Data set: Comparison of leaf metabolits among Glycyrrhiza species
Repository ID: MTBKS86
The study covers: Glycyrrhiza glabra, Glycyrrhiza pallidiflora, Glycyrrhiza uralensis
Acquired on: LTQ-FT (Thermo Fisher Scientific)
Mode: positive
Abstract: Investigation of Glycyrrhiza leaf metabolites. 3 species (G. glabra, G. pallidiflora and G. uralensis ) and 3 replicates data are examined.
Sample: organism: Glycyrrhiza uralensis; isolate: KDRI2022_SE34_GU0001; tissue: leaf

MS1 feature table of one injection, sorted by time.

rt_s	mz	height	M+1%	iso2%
2094	938.461	2.2e4	-	-
2094	718.254	1.8e4	-	-
2095	557.069	7.3e4	26	-
2095	554.082	5.6e4	49	-
2095	1143.381	3.8e4	50	-
2095	821.133	2.5e4	-	-
2095	278.547	1.8e4	-	-
2097	267.557	9.6e4	18	-
2097	287.055	7.8e4	-	-
2097	267.559	4.4e4	39	-
2097	1091.114	4.3e4	54	-
2097	267.545	3.9e4	-	-
2097	1069.135	3.8e4	56	-
2097	268.051	3.4e4	-	-
2097	1086.161	2.7e4	54	-
2097	1107.158	2.7e4	49	-
2097	287.049	1.9e4	-	-
2097	268.054	1.8e4	-	-
2097	534.606	1.7e4	-	-
2098	557.083	6.0e4	-	-
2098	1088.185	2.5e4	84	-
2099	624.229	5.7e4	40	-
2099	607.203	4.0e4	-	-
2099	379.039	3.5e4	-	-
2099	629.185	2.4e4	-	-
2101	377.042	4.6e4	-	-
2102	974.289	4.4e4	53	-
2102	873.159	3.6e4	-	-
2102	957.326	3.1e4	-	-
2102	974.328	3.1e4	-	-
2103	220.121	8.6e4	-	-
2103	717.319	8.2e4	-	-
2103	431.229	8.2e4	37	-
2103	658.329	5.2e4	-	-
2103	287.482	5.1e4	-	-
2103	220.123	3.0e4	-	-
2103	873.192	3.0e4	-	-
2103	220.126	2.7e4	-	-
2103	549.160	2.6e4	-	-
2103	589.197	2.2e4	-	-
2103	359.746	2.1e4	-	-
2103	222.599	2.0e4	-	-
2103	539.584	2.0e4	-	-
2105	1031.497	8.2e4	68	-
2105	555.265	7.7e4	-	-
2105	433.697	7.5e4	-	-
2105	845.391	6.4e4	-	-
2105	433.711	5.8e4	-	-
2105	433.707	4.1e4	-	-
2105	431.239	4.0e4	-	-
2105	220.125	3.9e4	-	-
2105	423.210	3.5e4	-	-
2105	580.333	3.4e4	-	-
2105	440.261	3.2e4	-	-
2105	440.227	2.8e4	-	-
2105	798.254	2.6e4	-	-
2105	220.119	2.5e4	-	-
2105	220.120	2.4e4	-	-
2107	1144.410	5.9e4	53	-
2107	465.103	4.4e4	30	-
2107	479.119	3.4e4	-	-
2107	609.349	3.1e4	-	-
2107	513.234	2.8e4	-	-
2107	896.451	1.9e4	-	-
2107	1026.472	1.8e4	-	-
2109	1044.481	9.7e4	44	-
2109	380.032	7.8e4	-	-
2109	828.294	6.0e4	-	-
2109	419.098	5.0e4	-	-
2109	811.267	4.8e4	-	-
2109	331.074	3.7e4	-	-
2109	1127.382	3.3e4	-	-
2109	1004.362	3.3e4	-	-
2109	458.211	2.2e4	-	-
2109	401.112	2.1e4	-	-
2109	507.175	1.7e4	-	-
2111	565.097	9.0e4	19	-
2111	282.554	2.8e4	-	-
2112	282.559	2.2e4	-	-
2114	760.413	7.4e4	38	-
2114	971.487	5.4e4	51	-
2114	781.220	4.3e4	39	-
2114	479.189	3.0e4	-	-
2114	457.193	2.0e4	-	-
2115	679.188	4.1e4	46	-
2115	582.349	4.0e4	45	-
2115	1010.439	3.1e4	58	-
2115	379.039	3.0e4	-	-
2115	815.277	2.7e4	-	-
2115	850.314	2.2e4	51	-
2117	587.304	6.7e4	21	-
2117	447.093	2.0e4	-	-
2118	449.108	3.0e4	-	-
2118	726.298	2.4e4	-	-
2118	510.191	1.9e4	-	-
2118	855.270	1.8e4	-	-
2120	380.032	6.8e4	-	-
2120	441.173	6.5e4	-	-
2120	436.218	3.9e4	-	-
2120	519.096	3.4e4	-	-
